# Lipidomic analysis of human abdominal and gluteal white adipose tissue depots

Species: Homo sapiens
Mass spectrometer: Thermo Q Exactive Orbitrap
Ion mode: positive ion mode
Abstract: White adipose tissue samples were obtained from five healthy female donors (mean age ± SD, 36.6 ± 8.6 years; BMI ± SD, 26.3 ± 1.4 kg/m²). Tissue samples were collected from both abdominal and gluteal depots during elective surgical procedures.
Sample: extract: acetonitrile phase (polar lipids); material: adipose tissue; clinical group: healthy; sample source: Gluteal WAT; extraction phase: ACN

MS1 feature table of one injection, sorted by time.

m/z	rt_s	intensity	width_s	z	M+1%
689.9955	199	5.1e4	24	-	-
488.8739	199	4.9e4	26	-	-
430.3899	202	4.4e5	10	-	-
364.3424	202	3.9e5	18	-	-
341.2674	202	2.0e5	8	-	-
516.3911	202	1.5e5	24	-	-
804.6016	205	2.5e5	13	-	-
376.2695	205	1.8e5	16	-	-
395.3650	205	1.7e5	109	-	-
369.3001	205	1.0e5	16	-	-
839.3718	207	5.8e5	8	-	-
836.5050	207	5.7e5	10	1	37
770.5306	207	5.6e5	10	-	-
756.4902	207	5.6e5	10	-	-
760.5798	207	4.1e5	24	-	-
583.4173	207	3.5e5	10	-	-
443.3356	207	3.3e5	13	-	-
363.2283	207	2.3e5	16	-	-
558.4022	210	2.0e5	16	-	-
292.2852	210	1.9e5	10	-	-
421.3532	212	2.0e5	16	-	-
466.4111	212	1.9e5	16	-	-
561.3653	212	1.5e5	19	-	-
285.2065	212	1.2e5	510	-	-
599.4117	212	1.0e5	19	-	-
304.1549	212	7.4e4	32	-	-
758.4962	215	4.8e5	24	-	-
375.3226	215	2.9e5	218	1	20
422.3851	215	1.8e5	24	-	-
377.3269	218	5.4e5	16	1	23
286.2746	218	4.4e5	11	-	-
337.2355	218	3.7e5	11	-	-
360.3115	218	3.1e5	8	-	-
637.3066	218	2.5e5	80	-	-
332.2801	218	1.4e5	11	-	-
270.2151	218	6.5e4	75	-	-
379.8568	218	5.1e4	46	-	-
390.3227	220	7.2e4	14	-	-
304.8962	220	6.6e4	91	-	-
257.1632	220	6.4e4	115	-	-
